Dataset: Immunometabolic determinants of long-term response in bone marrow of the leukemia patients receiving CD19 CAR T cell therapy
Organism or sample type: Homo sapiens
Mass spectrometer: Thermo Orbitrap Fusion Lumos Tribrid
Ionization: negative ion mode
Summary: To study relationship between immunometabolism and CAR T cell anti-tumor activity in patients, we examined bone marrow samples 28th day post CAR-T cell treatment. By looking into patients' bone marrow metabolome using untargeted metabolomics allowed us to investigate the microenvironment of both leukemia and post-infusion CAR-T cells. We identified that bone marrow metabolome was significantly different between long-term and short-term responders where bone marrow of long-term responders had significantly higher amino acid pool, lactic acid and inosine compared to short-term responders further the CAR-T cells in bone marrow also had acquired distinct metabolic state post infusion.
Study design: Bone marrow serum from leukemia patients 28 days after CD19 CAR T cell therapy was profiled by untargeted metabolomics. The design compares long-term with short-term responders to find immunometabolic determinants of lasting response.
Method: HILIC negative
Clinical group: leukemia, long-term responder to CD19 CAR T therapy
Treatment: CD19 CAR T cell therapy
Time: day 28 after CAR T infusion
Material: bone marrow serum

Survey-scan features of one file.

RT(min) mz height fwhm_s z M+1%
1.04 553.4115 6.5e5 2 - -
1.04 126.9050 6.5e5 3 - -
1.04 609.4740 6.2e5 3 - -
1.04 369.3011 5.9e5 2 - -
1.04 257.2122 5.3e5 2 - -
1.04 297.2075 5.2e5 3 - -
1.04 307.1918 4.7e5 3 - -
1.04 235.1216 4.5e5 2 - -
1.04 551.3961 4.2e5 2 - -
1.04 199.1340 3.7e5 2 - -
1.04 173.9868 2.9e5 3 - -
1.04 453.2169 2.4e5 2 - -
1.05 242.1762 1.1e6 2 - -
1.05 429.3015 8.6e5 3 1 30
1.05 257.1760 2.6e5 2 - -
1.07 178.8805 4.1e5 4 - -
1.07 320.0854 2.0e5 3 - -
1.07 180.8787 1.8e5 3 - -
1.07 89.0268 1.2e5 14 - -
1.07 265.0749 9.5e4 2 - -
1.08 146.9084 3.3e5 4 - -
1.08 352.0574 2.1e5 4 - -
1.08 158.9011 2.0e5 3 - -
1.08 148.9066 1.5e5 3 - -
1.08 171.0775 8.7e4 10 - -
1.09 761.5821 5.6e5 2 - -
1.09 759.5669 3.3e5 2 - -
1.10 299.2228 3.9e5 3 - -
1.10 509.2889 9.3e4 5 - -
1.10 313.2294 8.4e4 2 - -
1.11 319.1916 2.5e5 5 - -
1.11 186.1217 9.5e4 7 - -
1.12 197.0819 1.9e5 14 - -
1.12 95.0251 1.4e5 12 - -
1.12 188.1373 9.9e4 8 - -
1.14 154.0986 2.8e5 9 - -
1.14 303.1461 1.2e5 8 - -
1.15 341.9661 5.0e5 7 1 16
1.15 626.3473 2.7e5 3 - -
1.15 714.5083 8.0e4 2 - -
